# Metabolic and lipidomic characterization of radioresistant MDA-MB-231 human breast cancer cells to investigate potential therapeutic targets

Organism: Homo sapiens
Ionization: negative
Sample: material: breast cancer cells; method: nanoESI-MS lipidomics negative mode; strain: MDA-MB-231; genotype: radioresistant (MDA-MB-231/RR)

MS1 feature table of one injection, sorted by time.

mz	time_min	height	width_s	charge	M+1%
809.9	1.92	3.9e3	3	-	-
749.6	1.92	3.6e3	2	-	-
810.3	1.92	3.2e3	1	-	-
766.3	1.92	2.7e3	4	-	-
1029.6	1.92	2.7e3	3	-	-
632.1	1.93	3.9e3	3	-	-
776.7	1.93	3.3e3	4	-	-
656.2	1.93	3.2e3	1	-	-
1042.6	1.93	3.2e3	3	-	-
550.5	1.93	2.9e3	2	-	-
595.9	1.93	5.2e3	1	-	-
1066.4	1.93	4.3e3	4	-	-
806.3	1.93	3.2e3	1	-	-
1095.3	1.93	2.9e3	1	-	-
758.6	1.93	2.8e3	1	-	-
746.6	1.93	2.8e3	4	-	-
748.7	1.93	5.2e3	1	-	-
614.3	1.93	4.0e3	1	-	-
1089.6	1.93	2.8e3	6	-	-
589.8	1.94	4.3e3	3	-	-
618.3	1.94	3.3e3	2	-	-
888.5	1.94	3.1e3	3	-	-
1067.3	1.94	4.2e3	13	-	-
719.6	1.94	4.2e3	3	-	-
820.5	1.94	3.4e3	2	-	-
640.3	1.94	3.1e3	5	-	-
593.6	1.94	5.8e3	3	-	-
614.6	1.94	3.5e3	4	-	-
631.1	1.94	3.2e3	6	-	-
749.5	1.94	3.4e3	2	-	-
844.6	1.94	2.8e3	2	-	-
886.6	1.95	6.3e3	4	-	-
579.4	1.95	3.4e3	6	-	-
626.2	1.95	2.9e3	4	-	-
1038.5	1.95	2.8e3	3	-	-
742.6	1.95	2.8e3	5	-	-
911.6	1.95	2.7e3	7	-	-
635.9	1.95	2.7e3	1	-	-
1040.5	1.95	3.7e3	4	-	-
816.5	1.95	3.0e3	5	-	-
588.2	1.95	5.1e3	8	-	-
580.4	1.95	4.0e3	1	-	-
1072.4	1.95	3.2e3	2	-	-
624.0	1.95	2.9e3	3	-	-
616.3	1.95	6.3e3	2	-	-
790.4	1.95	6.2e3	4	-	-
607.0	1.95	5.6e3	4	-	-
534.5	1.95	4.2e3	1	-	-
613.4	1.95	3.5e3	4	-	-
810.1	1.95	3.5e3	1	-	-
762.1	1.95	3.4e3	7	-	-
887.1	1.95	2.9e3	1	-	-
1070.7	1.95	2.8e3	3	-	-
864.3	1.95	2.7e3	3	-	-
551.8	1.96	2.9e3	2	-	-
776.7	1.96	2.8e3	1	-	-
609.2	1.96	6.6e3	7	-	-
1039.8	1.96	3.0e3	2	-	-
540.3	1.96	2.8e3	2	-	-
561.4	1.96	5.3e3	3	-	-
578.5	1.96	5.3e3	1	-	-
536.2	1.96	5.2e3	1	-	-
750.8	1.96	3.0e3	4	-	-
804.3	1.96	2.8e3	4	-	-
595.5	1.96	5.2e3	5	-	-
809.6	1.96	4.0e3	11	-	-
836.7	1.96	3.0e3	2	-	-
594.9	1.96	5.3e3	6	-	-
1087.6	1.96	2.8e3	7	-	-
820.5	1.96	2.8e3	2	-	-
789.9	1.97	5.7e3	3	-	-
557.1	1.97	4.6e3	4	-	-
509.3	1.97	3.7e3	1	-	-
1043.3	1.97	2.8e3	2	-	-
633.3	1.97	3.2e3	1	-	-
634.1	1.97	3.0e3	3	-	-
561.2	1.97	6.7e3	6	-	-
566.7	1.98	4.8e3	1	-	-
819.0	1.98	3.7e3	1	-	-
581.9	1.98	3.4e3	1	-	-
